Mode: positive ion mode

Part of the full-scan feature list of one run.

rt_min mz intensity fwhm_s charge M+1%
8.40 299.911 3.0e0 5 - -
8.41 112.959 1.8e1 10 - -
8.41 117.933 8.1e0 4 - -
8.41 126.964 7.1e0 7 - -
8.41 172.993 3.0e0 3 - -
8.44 110.019 2.8e1 21 - -
8.44 101.016 3.0e0 4 - -
8.45 130.008 1.0e1 6 - -
8.45 129.953 6.1e0 3 - -
8.45 176.971 5.1e0 5 - -
8.46 171.997 1.4e1 3 - -
8.46 143.961 1.4e1 11 - -
8.46 111.520 1.8e1 9 - -
8.47 111.982 2.4e1 14 - -
8.47 113.017 1.1e1 9 - -
8.47 144.992 7.1e0 4 - -
8.48 138.987 4.1e0 5 - -
8.50 140.997 9.1e0 4 - -
8.50 129.961 3.1e0 3 - -
8.52 169.983 1.6e1 8 - -
8.52 154.999 1.6e1 4 - -
8.52 147.960 6.1e0 5 - -
8.54 275.886 5.4e0 3 - -
8.54 163.992 4.1e0 4 - -
8.54 245.878 4.1e0 6 - -
8.54 114.019 4.1e0 3 - -
8.54 201.010 4.1e0 5 - -
8.55 102.032 9.0e0 7 - -
8.55 149.944 6.1e0 9 - -
8.55 114.095 4.1e0 4 - -
8.55 274.861 3.0e0 3 - -
8.56 112.958 1.3e1 3 - -
8.56 171.997 1.2e1 3 - -
8.56 155.985 4.1e0 5 - -
8.57 159.967 2.2e1 5 - -
8.57 115.965 1.7e1 6 - -
8.57 101.065 6.1e0 8 - -
8.57 114.970 1.3e1 7 - -
8.57 303.888 8.5e0 3 - -
8.59 117.964 7.1e0 4 - -
8.60 112.524 9.4e0 4 - -
8.60 113.021 9.1e0 6 - -
8.61 147.965 3.0e0 3 - -
8.63 171.994 2.1e1 4 - -
8.63 112.517 8.0e0 4 - -
8.63 101.508 3.0e0 9 - -
8.64 101.010 5.1e0 4 - -
8.65 303.890 7.7e0 3 - -
8.65 109.023 3.0e0 4 - -
8.66 169.981 1.8e1 8 - -
8.66 112.954 1.0e1 4 - -
8.66 304.884 4.1e0 4 - -
8.66 139.026 3.0e0 4 - -
8.67 130.014 7.1e0 6 - -
8.67 223.986 6.8e0 6 - -
8.68 110.017 2.9e1 8 - -
8.68 115.967 1.9e1 7 - -
8.68 111.523 1.7e1 11 - -
8.68 143.963 1.5e1 8 - -
8.68 102.029 9.0e0 3 - -
8.68 387.160 3.0e0 5 - -
8.69 274.268 8.1e0 6 - -
8.70 111.987 1.8e1 4 - -
8.70 127.970 3.0e0 4 - -
8.71 126.952 8.1e0 6 - -
8.71 179.076 3.0e0 3 - -
8.72 184.981 1.8e1 5 - -
8.73 112.960 1.3e1 3 - -
8.74 110.021 2.8e1 6 - -
8.74 159.972 1.8e1 3 - -
8.74 143.039 5.3e0 6 - -
8.74 260.901 3.0e0 4 - -
8.74 100.952 3.0e0 4 - -
8.75 100.011 8.1e0 14 - -
8.75 112.995 3.0e0 5 - -
8.76 114.974 1.4e1 12 - -
8.76 101.505 4.1e0 5 - -
8.77 100.509 3.4e1 21 - -
8.77 169.977 1.8e1 5 - -
8.79 536.334 4.1e0 2 - -
8.81 159.968 1.7e1 7 - -
8.81 154.996 1.2e1 5 - -
8.81 102.011 9.4e0 8 - -
8.81 153.983 8.5e0 4 - -
8.81 147.961 7.1e0 4 - -
8.83 130.010 9.1e0 4 - -
8.83 427.104 3.0e0 4 - -
8.84 111.519 1.2e1 5 - -
8.85 139.991 2.1e1 11 - -
8.88 171.997 1.3e1 3 - -
8.88 112.958 1.2e1 4 - -
8.88 126.954 7.1e0 4 - -
8.89 117.958 1.0e1 6 - -
8.89 109.514 3.0e0 3 - -
8.90 145.936 1.5e1 3 - -
8.90 125.965 5.1e0 3 - -
8.92 258.880 1.3e1 4 - -
8.92 144.984 6.1e0 5 - -
8.93 169.983 1.5e1 5 - -
8.93 149.028 6.1e0 6 - -
8.93 187.957 5.6e0 6 - -
8.94 112.513 9.1e0 3 - -
8.95 184.985 1.5e1 4 - -
8.95 102.016 9.1e0 9 - -
8.95 129.955 6.1e0 5 - -
8.96 117.938 1.0e1 5 - -
8.97 115.968 1.7e1 3 - -
8.98 275.211 9.1e0 6 - -
8.99 102.092 5.2e0 4 - -
9.01 111.982 1.4e1 4 - -
9.01 143.042 7.5e0 4 - -
9.01 433.243 3.9e1 8 - -
9.01 281.104 2.2e1 5 - -
9.01 425.134 1.5e1 6 - -
9.01 222.048 5.1e0 5 - -
9.01 100.964 3.0e0 4 - -
9.02 446.255 6.1e0 3 - -
9.03 487.110 2.2e1 5 - -
9.03 158.003 1.8e1 6 - -
9.03 791.393 1.7e1 3 - -
9.03 127.970 8.1e0 10 - -
9.03 131.971 4.1e0 4 - -
9.04 425.134 1.5e1 6 - -
9.04 263.091 7.1e0 5 - -
9.04 149.033 6.1e0 4 - -
9.05 139.991 2.4e1 9 - -
9.06 112.519 9.1e0 13 - -
9.06 199.988 7.1e0 5 - -
9.06 101.009 5.1e0 6 - -
9.06 163.996 3.0e0 5 - -
9.07 366.043 9.1e0 7 - -
9.07 160.970 5.1e0 7 - -
9.07 125.986 4.1e0 4 - -
9.07 182.977 1.6e1 5 - -
9.08 466.223 2.5e1 3 - -
9.08 159.969 1.8e1 6 - -
9.08 101.507 4.1e0 6 - -
9.09 169.979 1.6e1 9 - -
9.10 140.997 1.2e1 9 - -
9.10 288.302 8.1e0 6 - -
9.11 425.144 9.1e0 5 - -
9.11 102.012 6.7e0 8 - -
9.11 490.261 3.0e0 5 - -
9.12 114.966 1.0e1 5 - -
9.13 126.961 7.1e0 4 - -
9.13 187.967 6.1e0 6 - -
9.13 101.511 3.0e0 6 - -
9.13 160.965 3.0e0 4 - -
9.14 111.521 2.2e1 13 - -
9.14 153.985 9.1e0 3 - -
9.15 145.932 1.7e1 7 - -
9.16 241.889 1.6e1 6 - -
9.16 117.938 6.9e0 5 - -
9.16 117.965 5.4e0 8 - -
9.16 183.001 5.1e0 3 - -
9.16 106.083 3.0e0 6 - -
9.17 100.508 1.9e1 7 - -
9.17 139.992 1.6e1 3 - -
9.17 199.989 7.4e0 3 - -
9.17 435.252 5.1e0 4 - -
9.17 258.886 1.4e1 8 - -
9.17 101.077 7.1e0 5 - -
9.17 114.074 5.1e0 4 - -
9.17 213.890 4.1e0 3 - -
9.18 114.973 1.2e1 4 - -
9.18 369.175 1.0e1 5 - -
9.19 404.207 3.1e1 7 - -
9.19 102.029 5.1e0 5 - -
9.20 111.981 2.6e1 6 - -
9.20 466.228 2.2e1 7 - -
9.20 110.521 5.1e0 6 - -
9.20 101.511 3.0e0 6 - -
9.20 204.970 3.0e0 4 - -
9.21 169.982 1.6e1 2 - -
9.22 110.021 2.7e1 4 - -
9.22 182.977 1.5e1 4 - -
9.23 125.985 3.0e0 6 - -
9.23 116.975 3.0e0 3 - -
9.23 433.242 3.5e1 9 - -
9.25 112.960 1.6e1 9 - -
9.26 143.002 3.0e0 4 - -
9.27 419.239 2.6e1 3 - -
9.27 243.881 1.0e1 4 - -
9.27 143.035 4.3e0 4 - -
9.27 101.504 4.1e0 5 - -
9.27 124.957 4.1e0 6 - -
9.28 102.027 1.2e1 6 - -
9.28 130.009 9.1e0 4 - -
9.28 100.014 5.0e0 3 - -
9.28 171.996 1.2e1 6 - -
9.28 101.010 6.1e0 7 - -
9.29 141.963 4.1e1 3 - -
9.29 236.941 6.1e0 3 - -
9.30 159.969 1.7e1 12 - -
9.30 169.979 1.2e1 4 - -
9.31 115.967 1.8e1 17 - -
9.31 127.967 4.1e0 4 - -
9.32 112.522 1.1e1 5 - -
9.33 102.127 5.1e0 4 - -
9.33 114.019 4.1e0 5 - -
